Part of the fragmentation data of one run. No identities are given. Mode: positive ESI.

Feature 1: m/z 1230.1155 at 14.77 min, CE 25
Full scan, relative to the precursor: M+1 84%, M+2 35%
647.5566 <100> | 605.5463 <43> | 146.9811 <2> | 213.9760 <1> | 646.6078 <1> | 648.5571 <1>

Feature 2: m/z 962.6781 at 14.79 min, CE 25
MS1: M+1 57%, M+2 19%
894.6897 <100> | 711.6245 <53> | 835.6161 <45> | 146.9814 <43> | 689.6429 <18> | 86.0967 <13> | 184.0729 <6> | 779.7077 <4> | 895.6910 <2> | 467.2515 <2> | 712.6241 <1> | 590.4529 <1> | 504.3373 <1>

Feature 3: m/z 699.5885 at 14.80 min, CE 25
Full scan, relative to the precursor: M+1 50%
699.5880 <100> | 339.2886 <1>

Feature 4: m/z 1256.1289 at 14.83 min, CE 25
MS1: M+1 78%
673.5718 <100> | 647.5578 <95> | 631.5625 <93> | 605.5456 <26> | 1256.1177 <12> | 146.9812 <5> | 894.6842 <5> | 631.4475 <5> | 104.1075 <5> | 672.6212 <4> | 86.0969 <4> | 648.5659 <4> | 806.6357 <3> | 711.6202 <3> | 865.7175 <3> | 361.0986 <3> | 674.5718 <2> | 608.7403 <2> | 181.1729 <2>

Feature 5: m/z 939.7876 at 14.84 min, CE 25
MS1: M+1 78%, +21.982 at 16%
184.0729 <100> | 86.0968 <5> | 124.9997 <2> | 104.1072 <1>

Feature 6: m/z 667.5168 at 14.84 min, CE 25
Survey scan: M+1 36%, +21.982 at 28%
313.2043 <100> | 621.5112 <77> | 667.5168 <59> | 331.2150 <30> | 649.6680 <20> | 295.1931 <16> | 355.2517 <9> | 336.2205 <7> | 662.5358 <3> | 552.5074 <2> | 373.2544 <2> | 565.4863 <2> | 327.2579 <2> | 527.4196 <2> | 429.2869 <2> | 543.4916 <2> | 335.2366 <2> | 625.5541 <2> | 383.2841 <2>

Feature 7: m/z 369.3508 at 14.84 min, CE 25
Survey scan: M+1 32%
95.0858 <100> | 147.1165 <72> | 109.1013 <71> | 161.1321 <69> | 85.1015 <62> | 81.0703 <54> | 135.1165 <53> | 97.1015 <51> | 83.0859 <44> | 123.1167 <40> | 175.1480 <32> | 149.1321 <30> | 243.2105 <29> | 111.1171 <27> | 121.1012 <23> | 259.2413 <23> | 189.1636 <22> | 313.3124 <22> | 215.1796 <21> | 137.1324 <20> | 233.2249 <18> | 203.1789 <18> | 257.2256 <17> | 133.1006 <17> | 273.2563 <16> | 125.1322 <16> | 287.2729 <15> | 107.0854 <15>

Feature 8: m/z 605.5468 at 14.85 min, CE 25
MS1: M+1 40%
605.5466 <100> | 95.0858 <1> | 213.7506 <1> | 109.1012 <1> | 264.2686 <1>

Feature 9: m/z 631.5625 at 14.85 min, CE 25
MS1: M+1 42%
631.5610 <100> | 264.2679 <2> | 265.2723 <2> | 613.6089 <1> | 262.2525 <1> | 263.2562 <1>

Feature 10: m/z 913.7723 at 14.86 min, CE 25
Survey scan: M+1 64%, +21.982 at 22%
184.0729 <100> | 86.0967 <5> | 125.0000 <2> | 854.6074 <2> | 845.5297 <1> | 104.1071 <1>

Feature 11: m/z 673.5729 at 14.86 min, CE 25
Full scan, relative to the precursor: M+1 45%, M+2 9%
673.5715 <100>

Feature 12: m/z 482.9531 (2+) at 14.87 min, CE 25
825.7618 <100> | 140.1430 <52> | 482.9528 <50> | 826.7646 <43> | 426.3922 <4> | 413.3840 <4> | 141.1467 <3> | 783.7135 <2> | 426.8937 <2> | 413.8835 <2>

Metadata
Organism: Homo sapiens
Acquired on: ABI Sciex 6600 TripleTOF
Study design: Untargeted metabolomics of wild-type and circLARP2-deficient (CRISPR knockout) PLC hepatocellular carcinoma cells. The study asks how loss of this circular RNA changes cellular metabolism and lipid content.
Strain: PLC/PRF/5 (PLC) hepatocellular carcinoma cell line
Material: Cultured cells
Genotype: circLARP2 knockout
This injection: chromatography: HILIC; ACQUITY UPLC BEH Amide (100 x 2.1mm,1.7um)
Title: A Mammalian Conserved Circular RNA CircLARP2 Regulates Hepatocellular Carcinoma Metastasis and Lipid Metabolism (Part 1)
